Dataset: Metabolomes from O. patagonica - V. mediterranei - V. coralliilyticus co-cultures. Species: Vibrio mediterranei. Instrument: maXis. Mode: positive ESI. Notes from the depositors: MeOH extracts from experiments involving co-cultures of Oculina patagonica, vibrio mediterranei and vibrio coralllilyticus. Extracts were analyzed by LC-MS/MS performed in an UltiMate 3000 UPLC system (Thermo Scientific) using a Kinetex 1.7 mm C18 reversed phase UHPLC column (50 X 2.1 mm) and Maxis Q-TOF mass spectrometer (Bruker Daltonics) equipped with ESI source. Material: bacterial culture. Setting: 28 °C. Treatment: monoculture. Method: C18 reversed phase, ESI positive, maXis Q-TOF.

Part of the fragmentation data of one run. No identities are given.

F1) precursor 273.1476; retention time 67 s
<peaks>
120.0824, 100%
195.0724, 56%
230.1153, 47%
231.1169, 42%
213.0928, 36%
167.0785, 33%
186.0928, 31%
266.1054, 29%
116.0670, 27%
212.1109, 25%
169.0645, 18%
225.0868, 17%
202.1288, 17%
259.1036, 14%
232.1187, 14%
269.1389, 14%
179.0815, 14%
184.1140, 14%
270.1044, 13%
226.0879, 13%
185.0830, 13%
119.0816, 12%
240.0856, 12%
155.1278, 12%
157.0472, 12%
131.0960, 12%
187.0727, 11%
98.0573, 11%
</peaks>

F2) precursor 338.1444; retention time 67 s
<peaks>
199.0726, 100%
148.0624, 86%
245.0729, 85%
217.0800, 72%
130.0492, 60%
157.0975, 43%
102.0550, 42%
227.0572, 39%
181.0631, 34%
120.0772, 34%
185.0842, 33%
228.0634, 26%
139.0961, 24%
227.1069, 21%
305.1342, 20%
266.1192, 20%
280.1324, 19%
149.0611, 19%
167.0774, 18%
235.0900, 16%
298.1519, 16%
323.1915, 16%
138.0656, 16%
171.0770, 16%
129.1057, 15%
117.0718, 15%
212.1382, 14%
248.1016, 13%
</peaks>

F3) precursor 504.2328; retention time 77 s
<peaks>
133.0588, 100%
243.1337, 59%
216.0935, 43%
244.0843, 40%
244.1323, 34%
356.1108, 32%
197.1267, 29%
102.0512, 27%
240.1344, 27%
199.0807, 26%
169.0885, 26%
212.0986, 25%
344.1871, 23%
166.1029, 23%
171.0750, 22%
184.0792, 22%
226.1194, 22%
231.1121, 22%
341.2156, 21%
160.0985, 21%
157.0636, 20%
279.0668, 20%
143.0779, 20%
329.1278, 20%
216.1383, 20%
158.0870, 19%
272.1274, 19%
337.1689, 19%
</peaks>

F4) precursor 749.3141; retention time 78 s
<peaks>
120.0853, 100%
165.1000, 98%
276.1414, 66%
345.1529, 51%
328.0981, 44%
166.1033, 43%
147.0771, 38%
603.2358, 35%
248.1295, 34%
474.2068, 33%
311.0900, 32%
258.1082, 32%
387.1544, 32%
329.1094, 29%
457.1853, 25%
439.2716, 25%
674.7318, 24%
328.1299, 24%
412.3036, 21%
310.0974, 20%
575.2559, 20%
217.1161, 20%
486.2753, 20%
593.1879, 20%
217.0876, 19%
320.0714, 19%
221.1341, 19%
447.1927, 19%
</peaks>

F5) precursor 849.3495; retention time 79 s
<peaks>
475.1718, 100%
245.0724, 86%
245.1006, 57%
358.1599, 54%
588.2303, 44%
358.1918, 42%
560.2488, 39%
242.1503, 39%
457.1357, 38%
244.0918, 35%
716.2870, 33%
328.1156, 32%
346.1318, 32%
231.0936, 31%
262.0982, 26%
474.1956, 26%
423.1887, 24%
560.4130, 24%
384.3049, 24%
459.2012, 24%
293.0932, 23%
476.1757, 22%
377.1909, 22%
346.1062, 22%
544.2319, 22%
375.1898, 21%
344.1826, 20%
232.1092, 20%
</peaks>

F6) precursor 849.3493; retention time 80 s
<peaks>
245.0764, 100%
475.1457, 74%
475.1814, 72%
231.0921, 71%
716.2981, 70%
849.3411, 54%
262.1044, 53%
457.1471, 47%
476.1626, 46%
358.1498, 44%
588.2523, 41%
242.1462, 39%
560.2465, 38%
328.1068, 37%
227.0508, 31%
589.2632, 31%
447.1706, 31%
346.1258, 30%
488.1986, 30%
570.2358, 29%
186.0677, 27%
688.3293, 27%
387.1671, 26%
375.1678, 25%
605.2870, 25%
359.1638, 25%
244.0779, 24%
197.1151, 24%
</peaks>

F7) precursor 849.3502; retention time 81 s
<peaks>
262.1018, 100%
560.2532, 97%
358.1698, 92%
346.1246, 68%
457.1562, 61%
475.1593, 60%
245.0795, 58%
375.1778, 55%
242.1490, 53%
231.0982, 45%
588.2613, 44%
263.1065, 42%
459.2054, 35%
716.2943, 32%
570.2408, 28%
542.2460, 28%
244.0927, 28%
476.1863, 26%
353.1859, 25%
95.0945, 23%
587.2788, 23%
831.3721, 23%
231.0730, 23%
552.2374, 22%
402.1114, 22%
338.1066, 22%
243.1421, 21%
299.1537, 21%
</peaks>

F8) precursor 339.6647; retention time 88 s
<peaks>
304.1125, 100%
235.0896, 58%
322.1237, 56%
193.0754, 40%
323.1507, 38%
209.1185, 29%
147.1150, 27%
110.0794, 27%
244.1434, 22%
165.0897, 22%
245.1619, 22%
219.0911, 22%
281.1750, 21%
113.0760, 21%
130.0736, 20%
236.1025, 20%
121.0624, 20%
200.1488, 20%
295.1089, 19%
168.0632, 18%
138.0823, 18%
217.0674, 18%
116.0654, 17%
294.1171, 17%
300.0808, 17%
183.1564, 17%
136.0818, 17%
244.0903, 17%
</peaks>

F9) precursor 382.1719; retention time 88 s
<peaks>
207.1494, 100%
166.0948, 45%
120.0830, 33%
339.1601, 26%
102.0588, 23%
208.1358, 21%
148.0582, 17%
164.1012, 17%
167.1008, 17%
136.0941, 16%
207.1149, 16%
273.1222, 16%
122.0657, 15%
153.0814, 15%
136.0727, 15%
192.1021, 14%
190.0882, 14%
202.1667, 14%
177.0287, 13%
122.0509, 13%
309.1764, 13%
110.0653, 12%
367.2095, 12%
235.1056, 12%
256.0662, 12%
291.1485, 12%
139.1023, 12%
213.0896, 12%
</peaks>

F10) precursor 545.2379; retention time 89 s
<peaks>
256.1419, 100%
284.1393, 49%
283.1050, 41%
147.0723, 37%
262.1105, 37%
126.0715, 26%
244.1594, 24%
125.0668, 24%
159.0831, 24%
399.1689, 19%
331.1896, 19%
431.1552, 19%
257.1416, 17%
303.0986, 15%
343.2203, 15%
215.0565, 14%
217.0831, 14%
169.1354, 14%
197.1128, 14%
244.1075, 13%
448.1509, 13%
188.0882, 13%
285.1578, 13%
288.1501, 13%
304.1492, 12%
342.1791, 12%
171.0805, 12%
256.1910, 12%
</peaks>

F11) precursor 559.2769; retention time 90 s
<peaks>
244.1249, 100%
147.0710, 37%
130.0487, 24%
187.0884, 18%
213.0839, 17%
183.1605, 17%
316.1480, 16%
147.1148, 14%
249.0896, 13%
173.1311, 13%
237.0890, 11%
285.0683, 11%
259.0910, 11%
197.1296, 11%
164.0352, 10%
245.1180, 10%
187.0596, 9%
169.1289, 9%
435.1937, 9%
200.1313, 9%
197.1079, 9%
126.0505, 9%
167.1238, 9%
110.1017, 9%
195.0933, 9%
322.1074, 9%
129.1437, 9%
199.0629, 9%
</peaks>

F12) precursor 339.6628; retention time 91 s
<peaks>
235.0832, 100%
304.1001, 90%
322.1101, 61%
294.1187, 46%
217.0807, 38%
305.0915, 36%
271.0727, 35%
130.0513, 33%
244.1304, 28%
193.0744, 26%
110.0641, 25%
206.1524, 23%
249.0988, 23%
293.1266, 23%
167.1119, 22%
317.0973, 21%
146.0763, 21%
220.1157, 20%
184.9576, 20%
190.0613, 19%
161.1104, 18%
165.0682, 18%
235.1390, 17%
189.0552, 16%
239.0574, 16%
228.0695, 16%
337.0947, 16%
137.9826, 16%
</peaks>

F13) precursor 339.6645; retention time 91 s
<peaks>
304.0992, 100%
235.0844, 74%
322.1100, 58%
315.0530, 23%
236.0855, 23%
227.1034, 23%
323.1198, 22%
193.0686, 21%
297.0536, 20%
317.1006, 19%
116.0772, 15%
292.1007, 14%
147.1157, 14%
244.1273, 14%
204.0322, 14%
192.0764, 14%
218.0560, 14%
294.1208, 14%
248.1179, 13%
158.0256, 13%
271.1625, 13%
257.0608, 13%
244.1655, 13%
186.0782, 12%
259.0757, 12%
186.0622, 11%
210.0969, 11%
287.0914, 11%
</peaks>

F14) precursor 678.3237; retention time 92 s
<peaks>
244.1271, 100%
322.1172, 88%
304.1080, 55%
417.1707, 43%
435.1872, 43%
235.0823, 38%
407.2173, 23%
407.1862, 22%
389.1931, 18%
418.1882, 16%
436.2098, 15%
147.0762, 14%
245.1175, 10%
305.1249, 10%
305.0488, 10%
207.0935, 9%
294.0897, 8%
419.2012, 8%
323.1216, 7%
527.1727, 7%
294.1591, 7%
357.2257, 7%
437.1901, 7%
440.2370, 7%
408.2077, 6%
185.0990, 6%
332.1625, 6%
112.0987, 6%
</peaks>

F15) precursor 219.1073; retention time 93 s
<peaks>
144.0819, 100%
145.0818, 19%
192.9829, 16%
129.0579, 16%
120.0856, 14%
143.0634, 14%
134.9693, 12%
129.9613, 11%
145.1505, 9%
144.0237, 8%
110.0261, 8%
118.9174, 7%
163.0827, 4%
</peaks>

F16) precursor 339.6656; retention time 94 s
<peaks>
235.0825, 100%
304.1079, 93%
322.1176, 65%
130.0487, 29%
147.0717, 24%
227.1046, 23%
253.0636, 22%
226.1497, 21%
305.1071, 19%
323.1200, 18%
277.0987, 17%
244.1254, 17%
267.1325, 17%
236.0894, 16%
110.0653, 14%
190.0622, 12%
181.1242, 12%
305.0473, 12%
180.0787, 12%
253.0348, 12%
101.0734, 11%
203.0979, 11%
177.1053, 11%
237.1128, 11%
265.1184, 11%
210.0879, 10%
298.0515, 10%
238.1517, 10%
</peaks>

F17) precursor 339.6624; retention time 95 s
<peaks>
322.1140, 100%
235.0822, 86%
304.1007, 70%
294.1206, 36%
147.0749, 27%
236.0842, 27%
161.0647, 23%
217.0701, 20%
227.0984, 20%
244.1235, 18%
130.0511, 17%
235.0518, 17%
185.0893, 16%
271.0696, 15%
230.0770, 15%
190.0610, 14%
299.0854, 12%
305.1090, 10%
335.1140, 10%
253.1157, 10%
268.1123, 10%
322.0755, 10%
314.1463, 10%
157.0993, 10%
186.0908, 9%
110.0592, 9%
115.0828, 9%
165.0748, 8%
</peaks>

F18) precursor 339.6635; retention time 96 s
<peaks>
304.1023, 100%
235.0795, 80%
322.1213, 49%
244.1266, 22%
110.0729, 21%
217.0759, 20%
226.1571, 19%
322.0758, 18%
120.0767, 18%
137.0787, 17%
253.0493, 17%
147.0612, 16%
170.0660, 16%
227.1011, 15%
102.0538, 15%
233.0845, 15%
180.0722, 15%
244.1568, 14%
266.0618, 14%
309.1472, 14%
144.9709, 14%
173.0995, 13%
166.0633, 13%
164.0876, 13%
325.1270, 13%
170.0270, 12%
130.0393, 12%
155.1024, 12%
</peaks>

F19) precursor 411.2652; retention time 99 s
<peaks>
213.1165, 100%
116.0679, 22%
214.1206, 21%
171.1419, 10%
217.0732, 6%
297.1193, 5%
305.1503, 5%
129.0888, 4%
172.1692, 4%
223.1898, 4%
296.1089, 4%
127.0878, 4%
138.9857, 4%
229.1760, 4%
384.1548, 4%
188.0269, 4%
213.0477, 4%
254.1085, 4%
259.1517, 4%
262.1458, 4%
215.1369, 4%
338.1727, 4%
267.0479, 4%
289.1154, 4%
301.1456, 4%
324.1705, 4%
211.1308, 3%
102.0685, 3%
</peaks>

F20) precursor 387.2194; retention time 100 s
<peaks>
229.1554, 100%
131.0824, 28%
230.1625, 15%
171.1139, 12%
226.0834, 11%
116.0772, 10%
155.0779, 9%
351.1544, 9%
230.2301, 9%
306.0721, 9%
129.0995, 9%
148.0690, 8%
235.0462, 8%
111.0466, 8%
173.1291, 8%
187.1086, 8%
201.1262, 8%
126.0549, 8%
349.1098, 8%
356.0866, 8%
181.0256, 7%
299.1572, 7%
339.1096, 7%
99.0599, 7%
141.1029, 7%
261.0728, 7%
231.8628, 7%
258.1467, 7%
</peaks>

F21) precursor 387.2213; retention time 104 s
<peaks>
229.1538, 100%
171.1163, 51%
159.0781, 17%
269.1245, 16%
195.0709, 15%
171.1417, 14%
199.0656, 13%
226.1518, 13%
143.1081, 12%
225.0254, 12%
277.1195, 12%
219.1344, 12%
237.1170, 12%
305.0927, 11%
210.1340, 11%
187.1249, 10%
366.0590, 10%
230.1540, 10%
305.1304, 10%
254.1525, 10%
155.0799, 10%
206.0390, 9%
247.1873, 9%
253.0887, 9%
143.1467, 9%
363.1374, 9%
258.1563, 9%
188.0787, 9%
</peaks>

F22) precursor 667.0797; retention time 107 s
<peaks>
622.0325, 100%
623.0522, 17%
623.0098, 11%
540.0203, 10%
624.0228, 4%
558.0051, 4%
</peaks>

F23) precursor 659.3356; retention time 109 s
<peaks>
243.1081, 100%
659.3441, 71%
390.1628, 60%
384.2245, 58%
373.1353, 51%
276.1106, 48%
259.0937, 45%
226.0788, 41%
258.1092, 39%
132.0723, 36%
314.0918, 33%
355.1231, 32%
171.1131, 31%
270.1788, 30%
157.0952, 27%
339.1912, 24%
529.2280, 23%
209.0545, 23%
512.3033, 22%
310.1016, 22%
129.1064, 22%
215.1134, 21%
356.1078, 21%
338.1037, 20%
401.2626, 19%
240.1367, 18%
241.0736, 18%
244.1163, 17%
</peaks>

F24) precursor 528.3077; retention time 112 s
<peaks>
217.1133, 100%
211.1413, 83%
183.1455, 77%
312.1847, 31%
318.1641, 25%
212.1429, 21%
201.1156, 21%
300.1512, 20%
184.1554, 16%
218.1145, 15%
319.1659, 15%
129.0988, 14%
268.1603, 14%
104.0487, 13%
252.1219, 13%
294.1764, 12%
203.0952, 11%
174.0556, 10%
141.1012, 10%
215.1744, 10%
457.3182, 10%
152.9966, 10%
169.0553, 9%
237.0864, 9%
296.1132, 9%
156.0768, 9%
229.1444, 9%
498.1887, 9%
</peaks>

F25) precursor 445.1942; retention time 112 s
<peaks>
130.0493, 100%
229.1554, 38%
223.0770, 28%
147.0672, 28%
209.0900, 24%
241.0877, 24%
104.0516, 24%
142.0953, 23%
185.0874, 22%
260.0948, 22%
195.0809, 21%
142.0799, 19%
225.1269, 19%
214.1092, 18%
179.0455, 18%
231.0867, 18%
343.1940, 17%
195.0986, 17%
313.9325, 16%
197.1309, 15%
102.0639, 15%
213.1547, 15%
274.1303, 15%
131.0459, 14%
159.0753, 14%
228.1155, 14%
304.1634, 14%
199.1035, 14%
</peaks>

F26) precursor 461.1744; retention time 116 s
<peaks>
167.0753, 100%
102.0596, 50%
104.0553, 49%
201.0841, 48%
201.0537, 32%
243.0721, 32%
142.0934, 29%
187.1542, 26%
215.1165, 23%
209.1487, 23%
168.0478, 23%
223.0431, 22%
255.1221, 22%
261.0903, 22%
171.0819, 21%
136.0622, 21%
345.1593, 20%
110.0762, 20%
221.1244, 20%
140.0016, 19%
401.2366, 19%
168.1114, 18%
200.0769, 18%
181.0969, 18%
235.1026, 18%
229.1583, 17%
242.1152, 17%
458.2871, 17%
</peaks>

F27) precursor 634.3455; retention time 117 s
<peaks>
244.1353, 100%
147.0646, 25%
227.1149, 21%
199.1058, 20%
292.1706, 19%
198.0995, 18%
344.1560, 17%
343.2127, 16%
173.1096, 16%
392.2514, 16%
258.0793, 15%
201.0840, 15%
536.7206, 15%
256.1815, 14%
193.1660, 14%
247.1945, 14%
292.1027, 14%
344.1972, 14%
427.3651, 14%
232.2899, 13%
148.0769, 13%
176.1184, 13%
228.1246, 12%
357.2346, 12%
120.0575, 12%
431.2464, 12%
262.0962, 12%
279.0654, 12%
</peaks>

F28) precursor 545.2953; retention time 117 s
<peaks>
147.0778, 100%
244.1323, 89%
373.1836, 34%
226.1225, 30%
226.0895, 29%
187.0721, 28%
226.1433, 26%
344.1624, 24%
197.1150, 22%
276.1068, 21%
245.1290, 20%
296.1526, 19%
203.0946, 19%
227.1011, 18%
247.1373, 18%
198.1278, 18%
198.1103, 18%
280.0732, 18%
244.0643, 17%
510.1941, 17%
270.1437, 17%
186.1178, 16%
199.0577, 16%
255.1363, 16%
171.0718, 16%
159.0706, 15%
296.0393, 15%
355.0695, 15%
</peaks>

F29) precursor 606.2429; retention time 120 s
<peaks>
203.0914, 100%
203.1103, 93%
231.1073, 61%
245.0876, 61%
245.0586, 58%
346.0982, 58%
217.0823, 52%
346.1380, 43%
217.0614, 40%
243.1432, 30%
140.0673, 27%
346.1737, 24%
310.1185, 24%
181.0676, 23%
168.0527, 21%
261.1652, 21%
227.0867, 20%
204.1213, 19%
186.0791, 19%
197.1147, 18%
246.0563, 17%
199.0792, 17%
158.0737, 15%
199.0538, 15%
217.0329, 15%
298.1328, 14%
227.0465, 14%
246.0887, 14%
</peaks>

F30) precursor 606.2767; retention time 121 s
<peaks>
217.0968, 100%
203.1182, 100%
245.0893, 85%
231.1126, 71%
203.0800, 65%
245.0534, 49%
346.1051, 49%
231.0705, 43%
140.0788, 42%
217.0545, 35%
181.0707, 31%
243.1416, 30%
243.1235, 30%
185.1018, 27%
168.0739, 25%
227.0846, 24%
204.1207, 20%
199.0878, 20%
185.0682, 19%
213.0863, 19%
328.0746, 19%
347.1530, 19%
181.0364, 18%
246.0930, 18%
243.0876, 17%
132.0891, 16%
475.1707, 15%
132.1093, 14%
</peaks>

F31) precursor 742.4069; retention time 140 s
<peaks>
215.1389, 100%
288.1905, 77%
171.1107, 37%
175.1077, 37%
289.1936, 20%
143.1166, 14%
455.2002, 12%
216.1394, 11%
118.0837, 7%
157.0950, 6%
244.1313, 4%
270.1802, 4%
215.1990, 4%
237.1613, 4%
314.1670, 4%
391.1996, 4%
338.1288, 4%
455.2730, 4%
189.1194, 3%
244.1749, 3%
437.2095, 3%
495.1612, 3%
224.0865, 3%
243.1748, 3%
363.1737, 3%
409.2270, 3%
406.2274, 3%
217.1426, 3%
</peaks>

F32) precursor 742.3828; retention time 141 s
<peaks>
288.1888, 100%
215.1389, 73%
171.1160, 58%
175.1091, 42%
216.1437, 22%
129.1063, 17%
169.1365, 16%
363.1901, 12%
576.8106, 12%
576.2931, 11%
229.1565, 11%
226.1186, 11%
173.1379, 10%
457.2337, 10%
270.1849, 10%
216.0945, 9%
338.1258, 9%
289.1771, 9%
244.1335, 9%
429.2489, 9%
143.1165, 9%
518.4774, 8%
268.1994, 8%
613.7983, 8%
539.1533, 8%
130.0698, 7%
118.0898, 7%
227.0991, 7%
</peaks>

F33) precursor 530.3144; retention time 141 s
<peaks>
171.1151, 100%
288.1867, 80%
175.1085, 60%
201.1227, 59%
229.1223, 34%
129.1002, 29%
157.0963, 27%
286.1385, 22%
186.1327, 21%
118.0840, 19%
171.0723, 18%
282.0764, 17%
369.1711, 17%
199.1163, 17%
244.1603, 17%
294.1318, 17%
187.1012, 16%
187.0773, 15%
269.1348, 15%
289.2018, 15%
213.0345, 14%
226.0715, 14%
227.1557, 14%
270.1332, 14%
307.1963, 14%
313.1704, 14%
339.1338, 14%
327.1987, 13%
</peaks>

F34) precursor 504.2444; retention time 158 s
<peaks>
244.1270, 100%
173.1274, 30%
147.0702, 29%
203.1036, 29%
233.1241, 26%
217.1070, 24%
129.1028, 23%
147.1117, 19%
204.1031, 17%
227.1054, 17%
110.0680, 16%
197.1258, 15%
130.0529, 14%
198.1220, 14%
201.1222, 13%
266.1273, 13%
255.1503, 13%
356.1913, 12%
171.0714, 11%
120.0869, 11%
183.1122, 11%
190.0906, 10%
280.1707, 10%
171.1077, 10%
120.0670, 10%
346.1470, 10%
222.0984, 9%
184.1160, 9%
</peaks>

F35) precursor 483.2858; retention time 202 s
<peaks>
215.1406, 100%
183.1522, 21%
211.1466, 19%
216.1408, 12%
409.2489, 11%
308.1965, 11%
312.1920, 10%
391.2419, 10%
185.0903, 8%
169.1319, 7%
212.1446, 7%
126.0542, 5%
422.2416, 5%
478.2642, 5%
309.1935, 5%
230.1180, 5%
110.0710, 5%
312.1671, 4%
199.1054, 4%
410.2533, 4%
195.0953, 4%
440.2280, 4%
308.1536, 4%
421.2964, 4%
316.6847, 4%
316.2032, 4%
126.0933, 3%
202.1258, 3%
</peaks>

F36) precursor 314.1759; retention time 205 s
<peaks>
217.1316, 100%
245.1273, 78%
155.0800, 23%
246.1332, 16%
120.0787, 16%
302.1508, 12%
218.1395, 7%
127.0855, 7%
229.1506, 5%
252.1387, 4%
158.0959, 3%
257.1537, 3%
284.1376, 3%
303.1339, 3%
166.0885, 3%
219.1389, 2%
247.1148, 2%
</peaks>

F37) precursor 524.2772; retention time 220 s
<peaks>
425.1891, 100%
425.2136, 80%
171.1484, 70%
245.1145, 65%
426.1939, 60%
425.6824, 42%
376.6779, 33%
455.2663, 31%
212.1329, 30%
110.0661, 29%
229.1360, 29%
247.0976, 29%
199.1451, 29%
172.1624, 28%
377.1881, 26%
217.1267, 26%
376.7004, 25%
427.2554, 24%
425.6528, 24%
169.0966, 23%
227.0890, 23%
226.1150, 22%
197.1418, 22%
120.0852, 22%
148.0645, 21%
169.1457, 21%
508.2173, 19%
136.0753, 19%
</peaks>

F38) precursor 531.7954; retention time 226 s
<peaks>
215.1412, 100%
229.1616, 62%
155.0931, 34%
308.1935, 24%
409.2626, 21%
183.1252, 15%
426.2804, 12%
409.2315, 12%
427.3017, 10%
216.1488, 9%
345.2142, 9%
493.2770, 9%
230.0979, 9%
294.1837, 8%
211.1438, 8%
230.1558, 8%
410.2488, 8%
339.2210, 8%
110.0819, 8%
418.2477, 7%
116.0765, 7%
229.2014, 7%
326.2111, 7%
365.2442, 7%
426.3103, 7%
195.1023, 7%
448.2700, 7%
217.1362, 6%
</peaks>

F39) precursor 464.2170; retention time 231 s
<peaks>
407.6764, 100%
408.1803, 36%
464.2186, 32%
358.1450, 18%
408.6827, 9%
245.1289, 9%
120.0836, 9%
333.1503, 9%
159.0900, 8%
166.0881, 8%
217.1407, 8%
410.1785, 7%
136.0802, 6%
229.1505, 6%
434.2282, 6%
246.1297, 6%
218.1401, 5%
230.1604, 5%
336.1562, 5%
409.1712, 5%
188.0734, 5%
197.1286, 5%
380.2014, 5%
126.0564, 5%
367.6572, 4%
153.0663, 4%
283.1118, 4%
437.1436, 4%
</peaks>

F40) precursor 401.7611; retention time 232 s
<peaks>
229.1541, 100%
251.1495, 78%
364.2338, 45%
376.1984, 33%
223.1529, 27%
252.1529, 18%
166.0592, 17%
211.1442, 17%
365.2378, 14%
234.1233, 12%
324.2292, 11%
136.0755, 11%
183.1445, 9%
261.1465, 9%
138.0650, 7%
235.1198, 7%
296.2327, 6%
110.0752, 6%
308.1918, 6%
263.1366, 6%
137.0863, 6%
233.1393, 6%
230.1537, 5%
116.0681, 5%
280.1484, 5%
379.1993, 5%
369.6719, 4%
132.1069, 4%
</peaks>

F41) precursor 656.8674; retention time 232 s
<peaks>
230.1130, 100%
211.1433, 23%
499.2856, 23%
116.0695, 23%
244.1313, 22%
213.1623, 21%
365.2127, 19%
212.0993, 18%
183.1506, 18%
185.1640, 18%
326.2115, 17%
227.0982, 16%
245.1221, 16%
609.3516, 14%
337.2246, 14%
610.3300, 14%
252.1272, 14%
231.1209, 14%
423.2201, 13%
455.2695, 13%
399.2007, 13%
342.1814, 13%
229.1541, 13%
312.2237, 13%
360.1947, 12%
130.0469, 12%
332.1431, 11%
199.1074, 11%
</peaks>

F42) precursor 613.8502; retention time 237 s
<peaks>
245.1111, 100%
212.1022, 28%
201.1166, 24%
246.1116, 19%
211.1393, 18%
296.1891, 17%
461.2826, 15%
120.0709, 13%
342.1815, 13%
230.1076, 13%
441.7598, 12%
385.2108, 12%
229.1506, 10%
492.3186, 10%
499.2879, 10%
395.2453, 10%
583.3363, 10%
167.0777, 9%
183.1424, 9%
337.2245, 9%
217.1438, 9%
171.1437, 9%
326.2032, 7%
584.3225, 7%
422.2423, 7%
455.2629, 7%
227.1020, 7%
156.0940, 7%
</peaks>

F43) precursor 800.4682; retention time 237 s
<peaks>
362.1854, 100%
211.1423, 91%
229.1515, 82%
475.2657, 79%
800.4646, 78%
183.1473, 69%
498.3267, 59%
324.2277, 57%
326.1971, 56%
363.1699, 48%
625.3792, 31%
512.2781, 30%
399.1878, 29%
400.2058, 29%
476.2784, 28%
382.2490, 28%
288.1833, 26%
334.1798, 25%
244.1233, 23%
344.1773, 23%
245.1259, 23%
657.4258, 23%
572.3448, 23%
658.4173, 23%
325.2222, 22%
447.2737, 22%
302.1534, 22%
685.4131, 21%
</peaks>

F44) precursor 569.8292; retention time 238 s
<peaks>
245.1138, 100%
455.2578, 39%
213.1586, 34%
342.1786, 31%
199.1052, 29%
171.1471, 27%
185.1630, 26%
227.0994, 25%
358.2026, 24%
555.3291, 23%
217.1273, 18%
199.1406, 17%
132.0998, 17%
229.1545, 17%
427.2552, 15%
472.2908, 15%
312.2287, 14%
343.1777, 14%
120.0771, 13%
200.1031, 11%
183.1511, 10%
566.2849, 10%
244.1275, 10%
243.1324, 9%
249.1558, 9%
314.1831, 8%
136.0798, 8%
359.2012, 7%
</peaks>

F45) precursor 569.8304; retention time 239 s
<peaks>
245.1131, 100%
227.1021, 80%
455.2657, 71%
244.1286, 68%
342.1840, 66%
185.1643, 50%
199.1057, 41%
213.1599, 41%
171.1483, 40%
358.1896, 35%
211.1454, 35%
229.1543, 33%
486.2701, 33%
310.2114, 31%
427.2704, 30%
147.0804, 29%
169.1334, 25%
183.1442, 23%
292.1624, 22%
243.1311, 22%
197.1287, 21%
472.2996, 19%
566.2975, 19%
246.1125, 18%
343.1946, 18%
208.1016, 17%
98.0608, 16%
456.2762, 16%
</peaks>

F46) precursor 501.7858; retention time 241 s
<peaks>
229.1563, 100%
185.1633, 37%
383.2281, 30%
245.1298, 30%
136.0741, 28%
155.0815, 21%
217.1326, 20%
230.1521, 17%
261.1242, 15%
213.1573, 14%
211.1407, 14%
218.1363, 13%
183.1498, 12%
252.1355, 11%
286.1731, 11%
388.2010, 10%
384.2196, 10%
318.1366, 9%
120.0761, 8%
407.2294, 7%
190.1296, 7%
461.2995, 7%
171.1142, 7%
233.1301, 7%
230.1221, 7%
235.1468, 7%
380.1703, 6%
399.2047, 6%
</peaks>

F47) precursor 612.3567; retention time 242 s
<peaks>
199.1430, 100%
344.1818, 67%
583.3268, 65%
227.1010, 46%
342.1725, 39%
171.1481, 38%
455.2556, 34%
199.1047, 32%
245.1212, 26%
427.2718, 23%
358.2079, 20%
486.2788, 18%
345.1923, 17%
263.1472, 17%
454.2214, 16%
120.0788, 16%
172.1492, 15%
229.1163, 15%
456.2693, 15%
200.1415, 14%
247.1254, 14%
200.1559, 14%
584.3185, 14%
338.2339, 14%
284.1200, 13%
296.1984, 13%
213.0889, 12%
326.2054, 12%
</peaks>

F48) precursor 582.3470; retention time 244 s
<peaks>
244.1272, 100%
211.1443, 17%
183.1465, 12%
147.0742, 11%
245.1255, 11%
155.0770, 11%
310.2078, 9%
169.1303, 8%
440.2480, 7%
229.1542, 6%
227.1012, 6%
302.1522, 5%
282.2156, 4%
484.2852, 4%
246.1305, 4%
284.1431, 4%
513.2948, 4%
343.1945, 4%
356.2049, 4%
553.3285, 4%
217.1277, 4%
423.2932, 4%
231.1189, 3%
197.1270, 3%
127.0825, 3%
512.2742, 3%
462.2860, 3%
498.2760, 3%
</peaks>

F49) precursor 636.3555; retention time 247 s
<peaks>
583.3234, 100%
227.0972, 49%
171.1526, 44%
265.1562, 42%
199.1425, 34%
584.3307, 33%
326.2122, 33%
229.1549, 33%
120.0813, 27%
455.2482, 24%
342.1887, 24%
245.1166, 23%
340.6900, 18%
292.1695, 18%
298.1730, 17%
491.2471, 17%
472.2906, 16%
166.0902, 15%
326.1702, 14%
360.1864, 14%
217.1335, 14%
338.2179, 14%
458.2532, 13%
454.2214, 13%
284.1220, 12%
445.2485, 12%
261.1231, 12%
246.1270, 12%
</peaks>

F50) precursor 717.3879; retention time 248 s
<peaks>
245.1110, 100%
583.3151, 38%
409.2024, 32%
508.2716, 27%
169.1312, 26%
227.1010, 20%
455.2575, 20%
230.1108, 16%
509.2766, 15%
584.3193, 14%
200.1386, 13%
246.1127, 12%
607.3224, 11%
607.3473, 11%
427.2559, 10%
682.3593, 10%
244.1288, 9%
480.2964, 9%
310.1404, 9%
296.2029, 8%
344.1786, 8%
183.1433, 8%
167.0808, 8%
382.2133, 8%
383.2272, 8%
311.1380, 8%
230.1570, 7%
659.3527, 7%
</peaks>

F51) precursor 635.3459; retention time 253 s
<peaks>
344.1776, 100%
310.2163, 44%
120.0815, 42%
217.1367, 41%
245.1147, 32%
530.3109, 31%
229.1517, 30%
211.1436, 28%
617.3200, 27%
337.2228, 24%
460.7270, 24%
504.7899, 24%
589.2919, 23%
588.2574, 23%
557.3374, 23%
254.1497, 22%
632.6787, 22%
127.0860, 22%
235.1309, 22%
611.3589, 21%
230.0923, 21%
443.2221, 21%
309.7108, 21%
227.0989, 20%
284.1541, 20%
226.0795, 20%
449.7848, 19%
156.0647, 19%
</peaks>
